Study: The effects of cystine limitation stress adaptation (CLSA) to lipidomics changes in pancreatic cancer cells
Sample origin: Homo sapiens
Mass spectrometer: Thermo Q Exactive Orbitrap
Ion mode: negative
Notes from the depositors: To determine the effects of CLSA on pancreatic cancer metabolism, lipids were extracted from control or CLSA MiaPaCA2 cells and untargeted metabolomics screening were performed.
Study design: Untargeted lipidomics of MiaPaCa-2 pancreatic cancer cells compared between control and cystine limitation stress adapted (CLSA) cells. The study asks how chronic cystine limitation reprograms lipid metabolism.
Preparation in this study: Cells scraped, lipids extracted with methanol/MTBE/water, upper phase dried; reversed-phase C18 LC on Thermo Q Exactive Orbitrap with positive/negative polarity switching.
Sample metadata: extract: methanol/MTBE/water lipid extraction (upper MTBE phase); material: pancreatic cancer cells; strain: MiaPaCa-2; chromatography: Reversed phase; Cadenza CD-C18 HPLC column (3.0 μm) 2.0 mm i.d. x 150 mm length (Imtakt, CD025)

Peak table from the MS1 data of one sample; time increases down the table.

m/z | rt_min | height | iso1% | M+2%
216.0135 | 22.79 | 5.7e4 | - | -
732.5580 | 22.85 | 2.4e5 | 34 | -
810.6069 | 22.85 | 1.6e5 | - | -
630.4979 | 22.85 | 1.4e5 | - | -
852.5808 | 22.85 | 1.2e5 | - | -
790.5657 | 22.85 | 9.7e4 | 63 | -
351.0087 | 22.85 | 8.7e4 | - | -
377.1822 | 22.85 | 8.2e4 | - | -
423.0081 | 22.85 | 8.2e4 | - | -
203.0344 | 22.85 | 7.2e4 | - | -
367.2646 | 22.85 | 7.0e4 | - | -
467.0143 | 22.85 | 6.1e4 | - | -
274.1377 | 22.85 | 5.8e4 | - | -
247.0009 | 22.85 | 5.6e4 | - | -
531.2448 | 22.85 | 5.1e4 | - | -
213.0386 | 22.90 | 1.4e5 | - | -
405.0173 | 22.90 | 1.2e5 | - | -
391.0018 | 22.90 | 9.7e4 | - | -
674.6137 | 22.90 | 8.2e4 | - | -
744.9567 | 22.90 | 6.5e4 | - | -
174.0860 | 22.90 | 6.2e4 | - | -
383.0151 | 22.90 | 6.1e4 | - | -
385.0111 | 22.90 | 6.0e4 | - | -
401.0422 | 22.90 | 5.8e4 | - | -
285.2073 | 22.90 | 5.7e4 | - | -
218.9891 | 22.90 | 5.5e4 | - | -
162.0206 | 22.90 | 4.8e4 | - | -
403.0217 | 22.90 | 4.8e4 | - | -
249.9783 | 22.96 | 4.3e5 | - | -
768.5966 | 22.96 | 3.4e5 | 61 | -
227.1294 | 22.96 | 1.3e5 | - | -
333.0182 | 22.96 | 8.0e4 | - | -
445.1719 | 22.96 | 7.3e4 | - | -
291.1087 | 22.96 | 6.7e4 | - | -
219.1031 | 22.96 | 6.6e4 | - | -
455.0141 | 22.96 | 6.6e4 | - | -
277.1445 | 22.96 | 5.9e4 | - | -
183.1033 | 22.96 | 5.7e4 | - | -
417.0176 | 22.96 | 4.9e4 | - | -
805.6486 | 23.01 | 4.6e5 | 59 | -
954.6101 | 23.01 | 1.7e5 | 43 | -
321.1195 | 23.01 | 1.1e5 | - | -
419.1563 | 23.01 | 9.9e4 | - | -
423.1877 | 23.01 | 9.9e4 | - | -
437.0235 | 23.01 | 9.4e4 | - | -
473.2032 | 23.01 | 8.3e4 | - | -
894.6277 | 23.01 | 7.9e4 | - | -
501.0361 | 23.01 | 7.5e4 | - | -
447.0275 | 23.01 | 7.0e4 | - | -
451.1826 | 23.01 | 6.2e4 | - | -
405.2135 | 23.01 | 6.0e4 | - | -
192.9899 | 23.01 | 5.4e4 | - | -
275.0774 | 23.01 | 5.1e4 | - | -
936.6748 | 23.07 | 4.1e5 | 47 | -
962.6926 | 23.07 | 1.9e5 | 46 | -
519.2447 | 23.07 | 1.4e5 | - | -
180.9901 | 23.07 | 1.3e5 | - | -
178.9785 | 23.07 | 1.3e5 | - | -
329.1244 | 23.07 | 1.2e5 | - | -
230.9865 | 23.07 | 1.2e5 | - | -
154.9751 | 23.07 | 1.2e5 | - | -
421.2086 | 23.07 | 1.0e5 | - | -
494.9696 | 23.07 | 8.8e4 | - | -
160.9770 | 23.07 | 8.6e4 | - | -
255.1967 | 23.07 | 8.3e4 | - | -
321.1557 | 23.07 | 7.9e4 | - | -
260.1220 | 23.07 | 7.7e4 | - | -
289.1657 | 23.07 | 7.3e4 | - | -
289.0116 | 23.07 | 7.2e4 | - | -
365.1820 | 23.07 | 7.1e4 | - | -
186.0860 | 23.07 | 6.6e4 | - | -
153.0566 | 23.07 | 6.1e4 | - | -
593.2826 | 23.07 | 6.1e4 | - | -
694.9610 | 23.07 | 5.6e4 | - | -
479.0335 | 23.07 | 5.6e4 | - | -
259.1552 | 23.07 | 5.0e4 | - | -
796.5527 | 23.12 | 2.5e5 | 62 | -
928.5927 | 23.12 | 1.4e5 | - | -
241.1449 | 23.12 | 1.2e5 | - | -
809.6073 | 23.12 | 1.2e5 | - | -
305.1608 | 23.12 | 9.6e4 | - | -
489.2344 | 23.12 | 8.4e4 | - | -
187.1347 | 23.12 | 8.3e4 | - | -
505.0106 | 23.12 | 7.3e4 | - | -
544.9658 | 23.12 | 6.8e4 | - | -
327.1452 | 23.12 | 6.3e4 | - | -
239.0929 | 23.18 | 1.7e5 | - | -
359.1350 | 23.18 | 1.4e5 | - | -
343.1402 | 23.18 | 1.2e5 | - | -
205.0722 | 23.18 | 1.2e5 | - | -
437.2035 | 23.18 | 1.0e5 | - | -
151.0885 | 23.18 | 9.6e4 | - | -
697.6218 | 23.18 | 8.9e4 | - | -
866.6789 | 23.18 | 8.7e4 | - | -
274.1014 | 23.18 | 8.2e4 | - | -
478.8735 | 23.18 | 7.7e4 | - | -
433.0485 | 23.18 | 6.3e4 | - | -
856.6138 | 23.23 | 3.9e5 | 40 | -
764.6460 | 23.23 | 2.6e5 | - | -
1132.7718 | 23.23 | 2.5e5 | 91 | -
283.1188 | 23.23 | 1.2e5 | - | -
472.8825 | 23.23 | 1.2e5 | - | -
287.1501 | 23.23 | 1.1e5 | - | -
473.2827 | 23.23 | 9.7e4 | - | -
790.6609 | 23.27 | 3.4e5 | 34 | -
804.5826 | 23.27 | 2.4e5 | 48 | -
644.5971 | 23.27 | 1.5e5 | - | -
954.6489 | 23.27 | 1.3e5 | - | -
461.2398 | 23.27 | 1.1e5 | - | -
319.0390 | 23.27 | 8.9e4 | - | -
346.1591 | 23.27 | 8.7e4 | - | -
375.1302 | 23.27 | 8.5e4 | - | -
732.6179 | 23.27 | 8.5e4 | - | -
358.9953 | 23.27 | 8.3e4 | - | -
415.1613 | 23.27 | 4.9e4 | - | -
848.5842 | 23.27 | 4.7e4 | - | -
680.5800 | 23.32 | 2.7e5 | - | -
626.5757 | 23.32 | 2.5e5 | - | -
333.1558 | 23.32 | 1.9e5 | - | -
318.1279 | 23.32 | 1.2e5 | - | -
158.0831 | 23.32 | 1.1e5 | - | -
908.6800 | 23.32 | 1.0e5 | - | -
451.0390 | 23.32 | 9.9e4 | - | -
255.1240 | 23.32 | 9.6e4 | - | -
389.1457 | 23.32 | 8.3e4 | - | -
271.1915 | 23.32 | 7.9e4 | - | -
551.2709 | 23.32 | 7.8e4 | - | -
465.1985 | 23.32 | 7.2e4 | - | -
1204.7957 | 23.38 | 2.9e5 | 80 | -
261.0980 | 23.38 | 2.0e5 | - | -
928.6310 | 23.38 | 2.0e5 | - | -
866.5567 | 23.38 | 1.9e5 | - | -
317.1609 | 23.38 | 1.7e5 | - | -
445.2085 | 23.38 | 1.0e5 | - | -
269.1031 | 23.38 | 8.7e4 | - | -
489.1979 | 23.38 | 8.3e4 | - | -
343.1766 | 23.38 | 7.9e4 | - | -
257.0057 | 23.38 | 6.8e4 | - | -
912.6755 | 23.43 | 4.4e5 | 67 | 24
375.1666 | 23.43 | 3.6e5 | 19 | -
257.1033 | 23.43 | 3.0e5 | - | -
391.1615 | 23.43 | 2.7e5 | - | -
299.1503 | 23.43 | 1.1e5 | - | -
387.2028 | 23.43 | 9.3e4 | - | -
375.2029 | 23.43 | 9.0e4 | - | -
505.2657 | 23.43 | 8.9e4 | - | -
407.1563 | 23.43 | 8.1e4 | - | -
275.1500 | 23.43 | 7.8e4 | - | -
274.9962 | 23.43 | 6.4e4 | - | -
970.7221 | 23.49 | 4.4e5 | - | -
874.6385 | 23.49 | 4.3e5 | - | -
297.2437 | 23.49 | 1.5e5 | - | -
521.2604 | 23.49 | 1.5e5 | - | -
830.5959 | 23.54 | 1.4e5 | - | -
939.6942 | 23.54 | 1.2e5 | - | -
331.1765 | 23.54 | 7.1e4 | - | -
1042.7473 | 23.59 | 3.9e5 | 81 | -
435.1878 | 23.59 | 3.8e5 | - | -
806.6328 | 23.59 | 2.3e5 | - | -
169.0515 | 23.59 | 2.1e5 | - | -
847.6529 | 23.59 | 2.0e5 | - | -
149.0252 | 23.59 | 1.2e5 | - | -
399.1663 | 23.59 | 6.8e4 | - | -
874.6729 | 23.63 | 2.2e5 | - | -
738.6281 | 23.63 | 2.2e5 | - | -
942.6527 | 23.63 | 8.6e4 | - | -
214.4235 | 23.63 | 8.2e4 | - | -
253.0107 | 23.63 | 5.1e4 | - | -
896.6818 | 23.66 | 3.9e5 | 55 | -
832.6474 | 23.66 | 3.2e5 | 72 | -
655.5658 | 23.66 | 3.1e5 | - | -
831.6653 | 23.66 | 2.4e5 | - | -
233.1033 | 23.66 | 2.0e5 | - | -
476.8767 | 23.66 | 1.9e5 | - | -
151.0409 | 23.66 | 8.1e4 | - | -
993.6561 | 23.71 | 2.6e5 | 63 | -
243.1603 | 23.71 | 1.2e5 | - | -
283.1916 | 23.71 | 1.1e5 | - | -
269.1030 | 23.71 | 1.1e5 | - | -
174.0860 | 23.71 | 6.6e4 | - | -
716.6235 | 23.75 | 2.7e5 | - | -
696.6193 | 23.75 | 2.3e5 | - | -
866.5952 | 23.75 | 2.2e5 | 71 | -
1289.8489 | 23.75 | 2.0e5 | - | -
271.1188 | 23.75 | 2.0e5 | - | -
391.1979 | 23.75 | 1.6e5 | - | -
938.6897 | 23.75 | 1.4e5 | - | -
276.0348 | 23.75 | 1.3e5 | - | -
313.1295 | 23.75 | 1.1e5 | - | -
459.2240 | 23.75 | 1.0e5 | - | -
469.0297 | 23.75 | 9.3e4 | - | -
333.0182 | 23.75 | 8.1e4 | - | -
271.1915 | 23.75 | 8.0e4 | - | -
1163.7535 | 23.75 | 7.7e4 | - | -
260.1220 | 23.75 | 6.8e4 | - | -
285.2073 | 23.75 | 6.6e4 | - | -
297.9592 | 23.75 | 6.3e4 | - | -
255.1602 | 23.75 | 5.6e4 | - | -
780.5962 | 23.81 | 2.5e5 | 49 | -
349.1508 | 23.81 | 1.5e5 | - | -
263.1136 | 23.81 | 1.2e5 | - | -
419.0330 | 23.81 | 8.5e4 | - | -
544.9660 | 23.81 | 7.8e4 | - | -
419.1563 | 23.81 | 7.6e4 | - | -
563.2725 | 23.81 | 6.0e4 | - | -
503.2499 | 23.81 | 5.5e4 | - | -
768.5988 | 23.81 | 5.4e4 | - | -
275.1499 | 23.81 | 5.3e4 | - | -
1180.7957 | 23.86 | 2.4e5 | - | -
742.5787 | 23.86 | 1.7e5 | 46 | -
403.1615 | 23.86 | 1.6e5 | - | -
475.2190 | 23.86 | 1.5e5 | - | -
283.1189 | 23.86 | 1.5e5 | - | -
491.2136 | 23.86 | 1.5e5 | - | -
155.0723 | 23.86 | 1.3e5 | - | -
505.2293 | 23.86 | 1.1e5 | - | -
549.2547 | 23.86 | 1.0e5 | - | -
421.1720 | 23.86 | 9.9e4 | - | -
213.0159 | 23.86 | 9.3e4 | - | -
343.1765 | 23.86 | 9.2e4 | - | -
290.1329 | 23.86 | 9.0e4 | - | -
339.0086 | 23.86 | 8.5e4 | - | -
168.9902 | 23.86 | 8.3e4 | - | -
274.1015 | 23.86 | 8.3e4 | - | -
163.0410 | 23.86 | 8.1e4 | - | -
487.1808 | 23.86 | 7.7e4 | - | -
478.8735 | 23.86 | 7.6e4 | - | -
293.1762 | 23.86 | 6.8e4 | - | -
419.1929 | 23.91 | 4.4e5 | 30 | -
808.6704 | 23.91 | 3.6e5 | - | -
345.1559 | 23.91 | 3.4e5 | - | -
361.1508 | 23.91 | 3.4e5 | - | -
391.1616 | 23.91 | 3.3e5 | - | -
463.2191 | 23.91 | 3.3e5 | - | -
403.1978 | 23.91 | 2.5e5 | - | -
920.6801 | 23.91 | 2.5e5 | - | -
407.1928 | 23.91 | 2.4e5 | - | -
333.1195 | 23.91 | 2.2e5 | - | -
363.1664 | 23.91 | 2.1e5 | - | -
417.1772 | 23.91 | 2.0e5 | - | -
144.0464 | 23.91 | 1.7e5 | - | -
289.0931 | 23.91 | 1.7e5 | - | -
433.2086 | 23.91 | 1.5e5 | - | -
537.2552 | 23.91 | 1.4e5 | - | -
253.1448 | 23.91 | 1.4e5 | - | -
461.2033 | 23.91 | 1.4e5 | - | -
401.1823 | 23.91 | 1.3e5 | - | -
461.2395 | 23.91 | 1.3e5 | - | -
389.1456 | 23.91 | 1.2e5 | - | -
451.1823 | 23.91 | 1.2e5 | - | -
521.2241 | 23.91 | 1.1e5 | - | -
431.2292 | 23.91 | 1.1e5 | - | -
417.2135 | 23.91 | 1.0e5 | - | -
351.0089 | 23.91 | 1.0e5 | - | -
365.1822 | 23.91 | 9.7e4 | - | -
579.3035 | 23.91 | 9.2e4 | - | -
319.1039 | 23.91 | 8.8e4 | - | -
718.5789 | 23.91 | 5.7e4 | - | -
259.1550 | 23.91 | 4.9e4 | - | -
277.1294 | 23.91 | 4.9e4 | - | -
435.2241 | 23.91 | 4.7e4 | - | -
303.1088 | 23.97 | 2.9e5 | - | -
287.1138 | 23.97 | 2.4e5 | - | -
389.1822 | 23.97 | 2.3e5 | - | -
299.1139 | 23.97 | 2.3e5 | - | -
377.1459 | 23.97 | 1.9e5 | - | -
840.5805 | 23.97 | 1.8e5 | - | -
477.2347 | 23.97 | 1.8e5 | - | -
447.1876 | 23.97 | 1.7e5 | - | -
449.2033 | 23.97 | 1.6e5 | - | -
255.0876 | 23.97 | 1.6e5 | - | -
897.6869 | 23.97 | 1.5e5 | - | -
347.1715 | 23.97 | 1.4e5 | - | -
379.1613 | 23.97 | 1.4e5 | - | -
373.1871 | 23.97 | 1.3e5 | - | -
505.2657 | 23.97 | 1.3e5 | - | -
423.3272 | 23.97 | 1.2e5 | - | -
361.1872 | 23.97 | 1.1e5 | - | -
919.6317 | 23.97 | 1.0e5 | - | -
345.1195 | 23.97 | 1.0e5 | - | -
329.1245 | 23.97 | 1.0e5 | - | -
387.2028 | 23.97 | 1.0e5 | - | -
186.1143 | 23.97 | 6.0e4 | - | -
407.1563 | 23.97 | 5.7e4 | - | -
1192.7973 | 24.03 | 5.6e5 | 78 | -
692.6238 | 24.03 | 2.7e5 | - | -
347.1352 | 24.03 | 2.4e5 | - | -
315.1452 | 24.03 | 2.3e5 | - | -
771.6354 | 24.03 | 2.1e5 | - | -
405.1772 | 24.03 | 1.8e5 | - | -
858.6463 | 24.03 | 1.6e5 | 61 | -
305.0233 | 24.03 | 1.2e5 | - | -
320.9984 | 24.03 | 5.0e4 | - | -
375.2028 | 24.03 | 5.0e4 | - | -
201.0775 | 24.08 | 4.7e5 | - | -
229.1085 | 24.08 | 1.6e5 | - | -
890.6707 | 24.08 | 1.6e5 | - | -
373.1508 | 24.08 | 1.4e5 | - | -
848.6567 | 24.08 | 1.4e5 | - | -
851.6430 | 24.08 | 1.3e5 | - | -
477.1984 | 24.08 | 1.1e5 | - | -
465.1982 | 24.08 | 1.0e5 | - | -
305.1608 | 24.08 | 9.6e4 | - | -
167.0722 | 24.08 | 8.6e4 | - | -
464.2223 | 24.08 | 7.9e4 | - | -
187.1347 | 24.08 | 7.9e4 | - | -
335.0139 | 24.08 | 7.8e4 | - | -
269.1758 | 24.08 | 4.6e4 | - | -
695.5986 | 24.14 | 4.8e5 | 52 | -
704.6239 | 24.14 | 4.7e5 | 47 | -
1018.7465 | 24.14 | 4.6e5 | 74 | -
948.7154 | 24.14 | 2.2e5 | 67 | -
705.5805 | 24.14 | 2.0e5 | - | -
737.6454 | 24.14 | 1.8e5 | - | -
744.5935 | 24.19 | 5.6e5 | 42 | 65
988.7081 | 24.19 | 2.8e5 | 57 | -
920.6401 | 24.19 | 1.1e5 | - | -
185.1190 | 24.19 | 9.7e4 | - | -
349.0129 | 24.19 | 6.2e4 | - | -
174.9568 | 24.24 | 3.4e5 | - | -
850.6396 | 24.24 | 2.3e5 | - | -
657.5812 | 24.24 | 2.1e5 | - | -
874.6593 | 24.24 | 1.6e5 | - | -
259.9361 | 24.24 | 1.5e5 | - | -
630.5626 | 24.24 | 1.1e5 | - | -
159.9801 | 24.24 | 9.9e4 | - | -
285.0980 | 24.24 | 9.9e4 | - | -
595.2984 | 24.24 | 5.9e4 | - | -
832.6257 | 24.29 | 4.9e5 | 59 | -
684.6193 | 24.29 | 4.6e5 | - | -
158.9763 | 24.29 | 4.4e5 | - | -
231.0878 | 24.29 | 4.3e5 | 8 | -
257.9393 | 24.29 | 4.0e5 | - | -
144.9927 | 24.29 | 3.2e5 | - | -
927.6841 | 24.29 | 2.8e5 | 67 | -
848.3862 | 24.29 | 2.4e5 | - | -
894.3755 | 24.29 | 2.3e5 | - | -
746.5725 | 24.29 | 2.2e5 | 57 | -
176.9988 | 24.29 | 1.9e5 | - | -
358.9953 | 24.29 | 9.0e4 | - | -
449.2397 | 24.29 | 8.9e4 | - | -
189.0412 | 24.29 | 8.8e4 | - | -
507.2449 | 24.29 | 8.7e4 | - | -
211.1345 | 24.29 | 8.4e4 | - | -
261.1344 | 24.29 | 8.3e4 | - | -
245.1396 | 24.29 | 7.9e4 | - | -
212.9798 | 24.29 | 7.7e4 | - | -
231.0514 | 24.29 | 7.5e4 | - | -
710.6345 | 24.35 | 4.7e5 | - | -
667.5542 | 24.35 | 3.7e5 | 48 | -
187.0619 | 24.35 | 2.9e5 | - | -
658.5288 | 24.35 | 2.4e5 | - | -
493.2295 | 24.35 | 1.8e5 | - | -
819.6359 | 24.35 | 1.5e5 | - | -
257.1397 | 24.35 | 1.5e5 | - | -
874.6919 | 24.35 | 1.2e5 | - | -
204.9737 | 24.35 | 1.1e5 | - | -
481.2295 | 24.35 | 1.1e5 | - | -
509.2243 | 24.35 | 1.0e5 | - | -
245.0668 | 24.35 | 9.8e4 | - | -
243.1968 | 24.35 | 9.1e4 | - | -
494.9701 | 24.35 | 8.5e4 | - | -
155.0359 | 24.35 | 8.3e4 | - | -
172.0988 | 24.35 | 8.2e4 | - | -
242.9438 | 24.35 | 8.0e4 | - | -
274.1013 | 24.35 | 4.9e4 | - | -
283.2643 | 24.35 | 4.9e4 | - | -
844.6513 | 24.41 | 4.1e5 | 79 | -
754.6620 | 24.41 | 1.1e5 | - | -
226.9666 | 24.41 | 1.0e5 | - | -
423.0078 | 24.41 | 1.0e5 | - | -
423.3274 | 24.41 | 9.9e4 | - | -
174.0496 | 24.41 | 8.3e4 | - | -
611.2946 | 24.41 | 7.4e4 | - | -
401.0425 | 24.41 | 6.9e4 | - | -
473.0053 | 24.41 | 6.2e4 | - | -
281.0257 | 24.41 | 5.9e4 | - | -
368.9993 | 24.41 | 5.9e4 | - | -
367.2646 | 24.41 | 5.7e4 | - | -
313.2387 | 24.41 | 5.7e4 | - | -
431.0330 | 24.41 | 5.5e4 | - | -
353.0050 | 24.41 | 4.9e4 | - | -
213.0387 | 24.46 | 1.3e5 | - | -
213.1502 | 24.46 | 9.4e4 | - | -
160.9770 | 24.46 | 7.2e4 | - | -
944.9485 | 24.46 | 5.9e4 | - | -
141.0568 | 24.46 | 5.4e4 | - | -
939.6837 | 24.51 | 3.5e5 | - | -
669.5817 | 24.51 | 2.9e5 | - | -
720.5801 | 24.51 | 1.9e5 | - | -
914.6515 | 24.51 | 1.4e5 | 55 | -
684.5467 | 24.51 | 1.1e5 | - | -
291.1452 | 24.51 | 8.1e4 | - | -
332.9222 | 24.51 | 7.7e4 | - | -
297.9592 | 24.51 | 7.4e4 | - | -
447.0279 | 24.51 | 6.6e4 | - | -
225.1138 | 24.51 | 6.4e4 | - | -
551.0327 | 24.51 | 6.3e4 | - | -
849.6704 | 24.51 | 5.7e4 | - | -
433.0123 | 24.51 | 5.5e4 | - | -
